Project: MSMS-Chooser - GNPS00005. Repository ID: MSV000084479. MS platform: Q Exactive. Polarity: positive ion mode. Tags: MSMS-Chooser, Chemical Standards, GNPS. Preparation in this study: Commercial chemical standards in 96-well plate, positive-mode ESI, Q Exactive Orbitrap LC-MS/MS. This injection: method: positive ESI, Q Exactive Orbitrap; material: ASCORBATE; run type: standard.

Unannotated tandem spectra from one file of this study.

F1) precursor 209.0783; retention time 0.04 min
1) mz 209.0788 abund 100
2) mz 126.1283 abund 5
3) mz 153.0915 abund 4
4) mz 84.9603 abund 4
5) mz 107.0860 abund 4
6) mz 191.0684 abund 4
7) mz 149.0603 abund 4
8) mz 123.0809 abund 3
9) mz 179.9198 abund 3
10) mz 93.0702 abund 3
11) mz 197.8880 abund 2
12) mz 121.1019 abund 2
13) mz 117.9034 abund 2
14) mz 86.0969 abund 2
15) mz 136.0983 abund 2
16) mz 64.9404 abund 2
17) mz 78.9831 abund 2

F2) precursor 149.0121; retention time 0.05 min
1) mz 84.9604 abund 100
2) mz 121.0288 abund 25
3) mz 102.9708 abund 16
4) mz 65.0393 abund 6
5) mz 120.9813 abund 5

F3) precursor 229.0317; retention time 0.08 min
1) mz 229.0323 abund 100
2) mz 70.0660 abund 12
3) mz 84.9604 abund 11
4) mz 109.1018 abund 9
5) mz 159.9200 abund 5
6) mz 83.0859 abund 4
7) mz 84.0814 abund 4

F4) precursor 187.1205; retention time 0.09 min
1) mz 175.0017 abund 100
2) mz 187.1210 abund 56
3) mz 84.9604 abund 55
4) mz 176.9809 abund 26
5) mz 56.9657 abund 16
6) mz 102.9708 abund 14
7) mz 70.0659 abund 11
8) mz 160.9861 abund 9
9) mz 172.9926 abund 8
10) mz 120.9813 abund 6
11) mz 144.9811 abund 6
12) mz 132.1381 abund 6
13) mz 79.1088 abund 6
14) mz 154.0608 abund 6
15) mz 114.8374 abund 6
16) mz 85.0246 abund 5
17) mz 55.9022 abund 5

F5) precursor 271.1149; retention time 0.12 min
1) mz 271.1159 abund 100
2) mz 197.0786 abund 61
3) mz 123.0420 abund 53
4) mz 84.9605 abund 30
5) mz 260.9329 abund 28
6) mz 186.2219 abund 28
7) mz 149.1960 abund 20
8) mz 141.9066 abund 18
9) mz 72.9688 abund 18
10) mz 220.9685 abund 17
11) mz 265.3055 abund 16
12) mz 57.0706 abund 15
13) mz 73.8840 abund 14

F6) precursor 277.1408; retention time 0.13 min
1) mz 277.1415 abund 100
2) mz 262.9290 abund 12
3) mz 212.2559 abund 5
4) mz 120.1262 abund 4
5) mz 204.2453 abund 4
6) mz 129.0208 abund 4
7) mz 154.8747 abund 4
8) mz 168.8453 abund 4
9) mz 114.9557 abund 4
10) mz 65.9299 abund 3
11) mz 50.9111 abund 3

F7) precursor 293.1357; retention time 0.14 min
1) mz 293.1364 abund 100
2) mz 86.0972 abund 5
3) mz 235.0941 abund 5
4) mz 179.0686 abund 5
5) mz 123.1171 abund 5
6) mz 198.9402 abund 4
7) mz 134.9098 abund 4
8) mz 102.8708 abund 4

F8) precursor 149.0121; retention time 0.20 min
1) mz 84.9604 abund 100
2) mz 102.9709 abund 18
3) mz 121.0288 abund 16
4) mz 120.9813 abund 5
5) mz 65.0394 abund 5

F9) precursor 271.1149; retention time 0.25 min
1) mz 271.1156 abund 100
2) mz 197.0787 abund 67
3) mz 123.0420 abund 39
4) mz 260.9334 abund 27
5) mz 186.2219 abund 25
6) mz 102.1283 abund 15
7) mz 182.8629 abund 13
8) mz 101.0993 abund 13
9) mz 99.9567 abund 12
10) mz 88.1245 abund 12
11) mz 56.9372 abund 11
12) mz 51.0659 abund 11
13) mz 57.0707 abund 10

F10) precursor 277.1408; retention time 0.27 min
1) mz 277.1412 abund 100
2) mz 262.9291 abund 10
3) mz 123.0423 abund 6
4) mz 235.1692 abund 5
5) mz 223.1982 abund 5
6) mz 221.1170 abund 5
7) mz 127.0056 abund 4
8) mz 89.0497 abund 3
9) mz 60.9552 abund 3

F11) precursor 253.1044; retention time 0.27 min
1) mz 253.1049 abund 100
2) mz 123.0420 abund 27
3) mz 195.0994 abund 16
4) mz 197.1181 abund 9
5) mz 189.8878 abund 9
6) mz 90.8709 abund 8
7) mz 247.7445 abund 8

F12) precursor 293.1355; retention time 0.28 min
1) mz 293.1363 abund 100
2) mz 235.0947 abund 7
3) mz 275.1252 abund 6
4) mz 267.0115 abund 6
5) mz 193.1920 abund 5
6) mz 86.0973 abund 5
7) mz 193.2399 abund 4
8) mz 175.0612 abund 4
9) mz 67.0343 abund 4
10) mz 58.0257 abund 4
11) mz 51.9748 abund 4
12) mz 65.9396 abund 3
